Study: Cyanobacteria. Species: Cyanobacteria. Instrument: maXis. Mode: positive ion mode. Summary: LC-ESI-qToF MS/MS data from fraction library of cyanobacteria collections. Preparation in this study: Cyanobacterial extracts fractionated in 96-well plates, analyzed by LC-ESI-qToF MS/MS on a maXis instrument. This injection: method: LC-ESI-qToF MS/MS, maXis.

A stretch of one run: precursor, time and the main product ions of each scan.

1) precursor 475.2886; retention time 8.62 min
mass:
130.080 133.093 147.115 177.092 217.124 236.731 246.128 252.097 286.185 307.128 309.183 314.137 363.783 409.286 415.259 455.265 473.260 475.283
int:
72 65 72 73 68 61 63 76 77 77 61 73 64 67 155 92 137 1000

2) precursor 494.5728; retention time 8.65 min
mass:
166.087 226.953 288.924 295.116 298.133 311.113 327.201 333.121 349.247 356.162 365.142 407.230 430.189 431.755 456.180 491.253 491.311 492.312
int:
286 1000 672 281 255 255 261 302 266 261 266 255 276 255 261 547 370 781

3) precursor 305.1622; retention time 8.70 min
mass:
107.073 136.995 142.016 164.889 175.147 220.933 225.123 234.124 243.129 244.134 244.987 252.160 255.073 259.231 260.820 303.101 303.139 305.159
int:
83 89 84 94 81 81 172 127 78 76 88 96 75 79 99 136 98 1000

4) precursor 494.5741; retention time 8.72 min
mass:
107.971 141.893 220.936 223.128 242.294 274.132 276.927 289.164 294.919 295.203 356.907 357.155 360.171 409.278 430.347 447.336 478.262 492.142
int:
712 742 561 712 606 834 561 1000 682 682 803 682 697 742 621 864 652 773

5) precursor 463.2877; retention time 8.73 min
mass:
163.988 204.114 204.142 257.228 297.938 391.242 397.296 413.845 445.355 449.304 452.376 461.277
int:
630 507 534 507 521 521 479 754 493 479 699 1000

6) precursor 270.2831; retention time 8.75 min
mass:
132.985 133.103 169.141 200.911 201.074 209.089 229.086 252.153
int:
685 1000 852 889 704 778 760 871

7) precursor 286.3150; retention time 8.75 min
mass:
112.981 145.810 156.135 160.077 216.120 242.746 243.239 284.194 284.295
int:
423 454 402 371 474 526 454 371 1000

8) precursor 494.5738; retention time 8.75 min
mass:
141.092 167.010 204.188 211.036 239.248 242.108 268.317 270.313 280.098 335.035 420.768 423.979 437.244 449.316 451.318 453.346 463.273 489.293
int:
515 427 485 437 456 476 476 1000 456 466 524 476 447 573 476 447 573 796

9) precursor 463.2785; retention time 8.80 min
mass:
107.962 142.056 147.030 166.087 187.080 200.152 215.012 229.067 242.283 293.058 393.215 416.317 421.825 429.260 436.320 445.379 460.782 463.274
int:
358 468 385 459 339 422 376 395 422 404 376 339 367 330 349 376 367 1000

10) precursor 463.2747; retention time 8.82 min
mass:
134.100 160.084 171.004 197.075 209.122 214.250 253.149 295.184 331.807 352.258 378.140 381.111 418.752 419.233 423.334 430.266 460.799 463.272
int:
1000 544 618 926 632 691 647 559 868 603 544 588 559 544 618 588 574 853

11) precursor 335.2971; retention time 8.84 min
mass:
99.120 151.098 166.095 167.086 169.192 176.981 196.179 215.131 219.061 221.978 249.247 258.279 295.199 297.175 324.280 333.148 333.194 333.273
int:
717 886 773 792 849 830 698 679 717 849 754 717 924 717 924 1000 736 717

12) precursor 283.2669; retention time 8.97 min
mass:
109.102 121.099 125.096 126.135 135.117 149.133 158.961 160.132 164.152 168.146 171.134 181.156 191.177 247.245 248.247 265.157 265.252 266.258
int:
252 351 450 261 793 626 347 347 239 311 392 437 234 1000 392 248 869 541

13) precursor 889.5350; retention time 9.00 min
mass:
159.116 203.179 255.209 279.969 288.928 371.112 407.265 418.882 430.296 448.245 449.272 464.253 465.271 466.543 473.269 609.285 745.403 887.529
int:
683 573 585 707 622 707 598 537 549 1000 841 598 585 939 585 598 549 939

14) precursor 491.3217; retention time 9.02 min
mass:
119.084 138.055 147.118 159.119 186.126 242.278 261.132 270.333 288.914 294.950 304.088 324.131 383.171 470.360 471.747 489.174 489.223 489.334
int:
585 729 800 628 600 671 714 714 714 628 771 786 1000 757 671 643 771 700

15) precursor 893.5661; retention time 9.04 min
mass:
140.073 158.961 181.102 226.955 248.169 338.143 447.258 449.265 465.264 466.533 568.348 596.307 756.240 854.767 889.514 890.527 891.543 893.553
int:
54 70 57 84 58 58 67 145 76 97 63 60 57 65 99 85 250 1000

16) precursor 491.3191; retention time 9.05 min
mass:
113.025 203.018 220.941 240.096 254.993 270.310 288.915 356.919 357.931 362.255 376.198 406.168 438.673 463.762 489.271 489.302 489.800 491.313
int:
215 205 231 261 205 200 467 205 241 220 251 200 200 226 200 236 205 1000

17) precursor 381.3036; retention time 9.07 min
mass:
99.097 109.100 127.113 128.954 173.134 189.045 217.192 227.183 242.932 287.157 297.259 304.723 313.030 363.216 365.321 373.719 379.208 381.298
int:
58 158 143 52 52 51 58 53 56 75 52 55 75 55 57 53 62 1000

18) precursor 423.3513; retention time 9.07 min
mass:
123.076 149.130 161.133 162.057 189.089 190.097 191.073 203.111 216.117 218.927 220.956 257.184 285.181 288.924 321.192 349.296 356.914 402.853
int:
645 935 566 737 1000 671 592 592 605 658 592 579 605 671 697 763 579 619

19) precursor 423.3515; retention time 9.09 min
mass:
135.082 161.133 163.153 169.050 179.188 181.088 199.097 201.121 259.161 283.234 285.178 288.920 366.192 390.343 407.350 415.492 421.219 421.321
int:
549 296 296 296 339 339 352 302 376 290 315 1000 296 302 475 302 358 296

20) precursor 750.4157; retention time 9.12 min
mass:
191.144 226.950 270.973 279.182 300.205 321.170 423.318 430.969 575.495 693.333 703.862 709.376 710.385 711.380 712.381 713.376 747.847 750.410
int:
55 105 55 52 62 67 55 57 84 82 55 1000 759 785 421 143 93 63

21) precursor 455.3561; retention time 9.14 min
mass:
151.076 171.098 226.155 312.192 321.198 329.054 369.670 389.196 419.274 428.292 432.255 434.339 436.220 452.303 452.811 453.244 453.480 453.782
int:
589 600 678 556 622 578 622 556 722 578 600 556 578 1000 567 589 589 589

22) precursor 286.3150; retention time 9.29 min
mass:
110.092 122.060 141.163 149.130 153.185 168.887 181.053 200.992 216.923 220.099 220.935 236.161 267.277 268.294 269.306 278.730 284.293 286.311
int:
19 25 22 23 19 20 24 27 20 26 90 20 23 20 21 23 106 1000

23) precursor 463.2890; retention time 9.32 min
mass:
133.008 177.114 191.109 193.048 241.275 248.099 339.237 349.181 352.181 352.215 381.154 387.197 438.764 461.159 461.269
int:
673 788 827 981 962 884 827 692 981 1000 942 750 981 750 788

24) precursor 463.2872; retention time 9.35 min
mass:
145.102 159.121 181.051 210.770 214.243 218.064 226.940 242.283 270.310 288.917 296.209 314.137 346.790 373.228 386.227 393.202 399.994 410.241
int:
1000 736 886 830 774 661 755 792 717 717 868 792 698 849 736 792 774 755

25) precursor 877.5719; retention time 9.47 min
mass:
165.127 226.951 305.203 416.224 428.239 442.868 449.268 450.270 451.270 459.204 606.909 677.208 773.793 833.560 834.567 873.519 874.515 875.537
int:
145 214 198 164 142 164 1000 465 322 158 145 173 164 641 356 189 183 721

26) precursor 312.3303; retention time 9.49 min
mass:
150.942 180.974 226.962 245.935 260.232 270.278 310.314 312.328
int:
66 79 86 82 88 64 127 1000

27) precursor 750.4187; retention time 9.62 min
mass:
217.118 695.342 709.380 710.383 711.380 712.383 713.387
int:
31 41 1000 545 617 252 34

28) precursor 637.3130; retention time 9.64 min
mass:
158.962 226.950 362.926 363.934 430.911 459.219 503.247 504.237 514.246 549.284 559.273 560.274 569.307 587.269 591.297 619.292 620.285 635.459
int:
260 805 1000 328 718 307 343 260 271 253 689 476 253 538 383 675 253 303

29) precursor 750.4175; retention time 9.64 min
mass:
158.965 191.174 215.146 279.113 290.044 371.138 453.299 488.170 511.880 665.995 694.367 709.378 709.484 710.383 711.376 712.378 713.389 746.554
int:
48 47 55 43 43 41 45 45 49 45 66 1000 42 465 661 257 81 42

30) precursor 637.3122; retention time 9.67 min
mass:
158.966 226.952 362.926 422.251 430.917 473.232 475.225 486.208 499.209 504.248 549.281 559.270 560.276 587.264 591.305 619.285 620.309 637.303
int:
46 66 56 33 52 34 28 48 33 33 30 141 48 56 28 90 41 1000

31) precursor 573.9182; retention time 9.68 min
mass:
177.106 184.881 211.056 259.135 272.105 283.171 299.947 356.914 367.199 437.889 441.771 446.329 495.803 505.394 506.851 563.413 570.393 572.403
int:
661 695 695 678 1000 695 780 729 695 729 746 712 695 762 797 881 729 712

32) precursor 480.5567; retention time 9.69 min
mass:
111.081 149.031 191.114 197.084 201.902 252.957 275.230 301.133 310.871 313.160 438.156 438.260 444.238 451.229 463.225 478.315 478.496 480.550
int:
22 29 32 25 27 23 28 22 23 29 24 29 30 24 23 30 36 1000

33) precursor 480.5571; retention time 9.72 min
mass:
201.074 228.267 242.287 254.288 257.114 263.071 270.316 283.329 330.240 379.680 395.133 404.373 411.722 417.281 439.307 448.283 464.838 469.277
int:
698 571 714 810 667 587 683 937 619 825 1000 746 904 571 651 778 841 698

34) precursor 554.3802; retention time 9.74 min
mass:
125.100 166.095 226.954 232.126 272.200 283.928 298.920 352.263 367.313 409.285 430.300 443.307 461.761 551.356 551.625 551.899 552.365 552.373
int:
231 227 292 365 239 200 208 208 204 212 208 239 200 1000 231 323 288 292

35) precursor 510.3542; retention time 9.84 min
mass:
91.004 144.075 226.956 237.077 271.076 381.291 483.272 499.360 506.094 507.333 507.568 507.800 507.873 508.223 508.335 508.463 508.585 510.350
int:
71 46 51 47 49 52 47 53 53 149 49 50 48 47 65 47 1000 357

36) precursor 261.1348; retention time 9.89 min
mass:
132.988 155.001 171.995 174.828 198.941 208.143 218.129 235.245 240.948 241.272 244.100 253.207 258.290 259.076 259.108 259.213 259.286 261.132
int:
36 32 27 37 34 84 40 29 29 28 33 32 27 66 51 34 50 1000

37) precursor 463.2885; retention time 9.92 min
mass:
158.971 187.069 188.111 249.098 254.142 331.156 393.205 395.090 426.076 429.208 431.363 445.373 445.763 454.759 460.382 460.810 461.156
int:
759 944 759 833 833 1000 796 796 796 759 704 796 667 778 778 815 667

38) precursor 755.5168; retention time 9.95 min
mass:
125.098 226.952 261.176 363.224 417.833 430.280 440.170 456.367 521.356 621.417 695.356 710.383 711.380 712.381 713.378 753.493 753.559 755.509
int:
99 257 111 97 99 115 99 111 214 125 131 434 1000 810 261 137 174 248

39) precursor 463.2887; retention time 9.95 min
mass:
99.053 156.103 209.008 214.245 221.187 226.947 338.175 416.208 421.270 436.744 461.156 461.360 463.294
int:
463 411 411 505 453 368 400 411 411 453 421 411 1000

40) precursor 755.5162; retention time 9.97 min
mass:
220.942 226.950 308.172 363.119 387.178 490.266 521.355 522.352 563.777 677.400 694.460 710.379 711.381 712.382 713.394 751.489 752.418 753.498
int:
86 214 77 93 118 86 190 104 84 92 93 307 1000 429 190 101 163 93

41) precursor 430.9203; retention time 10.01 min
mass:
158.963 160.969 175.109 176.110 226.952 227.959 228.959 229.083 252.882 273.068 283.158 293.168 320.861 396.063 397.252 428.200 428.290 429.332
int:
359 57 170 70 1000 52 54 52 91 55 54 89 97 52 60 57 63 717

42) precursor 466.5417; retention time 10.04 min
mass:
226.959 232.126 242.288 265.961 351.942 354.845 381.986 389.723 447.255 463.287 463.776 463.825 464.219 464.253 464.338 464.370 464.768 466.536
int:
27 19 21 33 20 21 20 21 23 30 106 27 31 19 28 21 20 1000

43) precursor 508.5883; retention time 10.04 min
mass:
132.044 158.964 221.984 227.027 256.294 270.312 284.324 295.178 339.171 374.889 381.314 418.253 429.339 435.249 473.005 505.309 505.520 508.581
int:
47 48 61 53 42 44 45 49 42 53 49 51 49 56 42 44 53 1000

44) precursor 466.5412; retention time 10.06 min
mass:
155.100 158.967 214.257 219.047 226.949 226.982 241.149 265.963 353.801 354.790 371.990 382.688 384.231 463.277 463.779 464.259 464.508 466.535
int:
33 56 34 35 43 34 33 56 33 34 35 33 35 89 52 39 39 1000

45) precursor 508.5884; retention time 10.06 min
mass:
146.122 158.961 256.263 262.910 272.947 305.129 306.898 323.225 329.683 335.279 371.164 437.236 459.204 505.355 506.550 506.582 507.039 508.583
int:
61 48 53 44 44 44 60 49 50 50 49 45 45 44 112 68 53 1000

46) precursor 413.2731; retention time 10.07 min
mass:
101.028 109.099 144.001 152.079 166.057 168.035 213.015 225.023 288.921 301.152 302.161 371.159 394.390 410.478 410.833 411.479 413.267
int:
84 88 70 77 62 105 69 82 79 64 86 144 67 127 52 131 1000

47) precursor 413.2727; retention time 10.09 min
mass:
109.100 153.069 163.075 203.217 220.939 271.155 293.881 301.146 302.151 353.240 361.786 387.206 393.377 410.354 410.476 411.308 411.363 411.481
int:
1000 322 308 281 281 260 349 336 459 281 281 301 294 281 959 349 356 877

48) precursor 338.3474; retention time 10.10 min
mass:
66.010 98.095 114.094 121.097 135.117 153.106 156.133 161.126 181.172 219.206 226.216 240.238 297.118 303.309 321.314 322.323 336.195 336.344
int:
458 479 426 575 564 649 511 543 543 543 543 500 575 692 1000 490 479 468

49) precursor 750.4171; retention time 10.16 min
mass:
229.082 333.066 359.199 403.283 432.114 521.222 587.270 683.430 693.349 694.361 695.335 709.378 710.382 711.377 712.379 746.846 747.850 748.867
int:
45 38 48 49 38 41 38 56 62 55 40 1000 492 499 246 41 52 45

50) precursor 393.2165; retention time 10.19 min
mass:
95.084 155.181 158.966 184.892 201.169 226.950 226.984 267.163 273.185 303.177 325.047 332.289 349.276 373.275 390.266 390.343 391.094 391.151
int:
468 532 500 500 511 1000 468 489 468 596 447 521 489 500 479 479 468 564

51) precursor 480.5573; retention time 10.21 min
mass:
136.106 158.964 178.170 229.767 245.819 256.293 276.936 291.273 293.314 298.226 343.130 365.816 366.060 378.776 394.966 425.266 464.528 480.551
int:
14 17 14 16 16 21 14 16 16 14 13 15 12 14 14 13 14 1000

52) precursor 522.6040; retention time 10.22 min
mass:
184.889 197.109 200.953 238.906 243.121 252.873 270.319 271.311 320.824 320.851 352.046 363.266 382.161 394.219 495.909 518.852 520.308 520.573
int:
528 569 681 597 597 583 611 681 653 709 542 667 555 569 583 722 625 1000

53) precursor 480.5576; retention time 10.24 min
mass:
146.927 173.137 180.085 221.146 254.286 256.301 269.207 271.016 280.891 328.390 350.878 373.199 407.736 411.224 413.269 447.280 478.277 478.540
int:
433 442 461 461 413 577 394 577 490 394 442 394 413 471 433 519 490 1000

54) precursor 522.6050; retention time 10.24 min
mass:
120.085 184.889 185.881 213.890 226.943 229.194 320.866 370.237 388.827 432.806 435.306 452.155 456.822 481.275 485.864 509.370 514.572 520.572
int:
323 621 307 347 339 323 468 299 323 363 379 299 395 799 476 339 371 1000

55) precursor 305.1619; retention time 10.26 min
mass:
91.999 107.067 123.038 187.123 252.731 295.889 303.105 303.131 303.234
int:
648 521 690 803 1000 578 874 620 634

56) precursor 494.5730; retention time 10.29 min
mass:
203.111 221.225 226.950 242.286 256.255 270.315 275.784 288.924 349.191 362.920 380.850 383.282 385.182 404.903 436.473 451.803 453.331 492.548
int:
219 224 760 292 234 224 219 229 213 250 213 229 219 276 234 250 271 1000

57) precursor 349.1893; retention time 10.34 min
mass:
147.115 151.105 249.113 282.886 289.343 304.938 305.153 305.254 306.135 318.245 331.358 342.828 344.381 347.116 347.142 347.172 347.216 349.185
int:
36 42 37 39 52 38 33 37 48 53 47 43 44 55 24 31 46 1000

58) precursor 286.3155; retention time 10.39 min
mass:
92.022 97.102 118.115 140.955 142.089 214.904 217.113 230.879 236.801 243.068 243.887 244.013 245.878 267.284 268.297 273.147 284.295 284.333
int:
75 82 70 75 77 77 72 79 88 75 206 70 81 72 139 75 1000 145

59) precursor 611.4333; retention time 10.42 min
mass:
115.112 199.095 226.955 244.180 272.192 318.874 338.940 341.208 343.141 496.334 514.486 536.858 545.455 549.311 578.876 609.377 609.429 611.425
int:
81 77 75 109 93 102 77 88 74 79 74 89 79 89 81 116 75 1000

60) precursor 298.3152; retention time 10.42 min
mass:
108.068 154.963 184.891 197.039 274.161 278.292 298.311
int:
75 73 99 73 99 66 1000
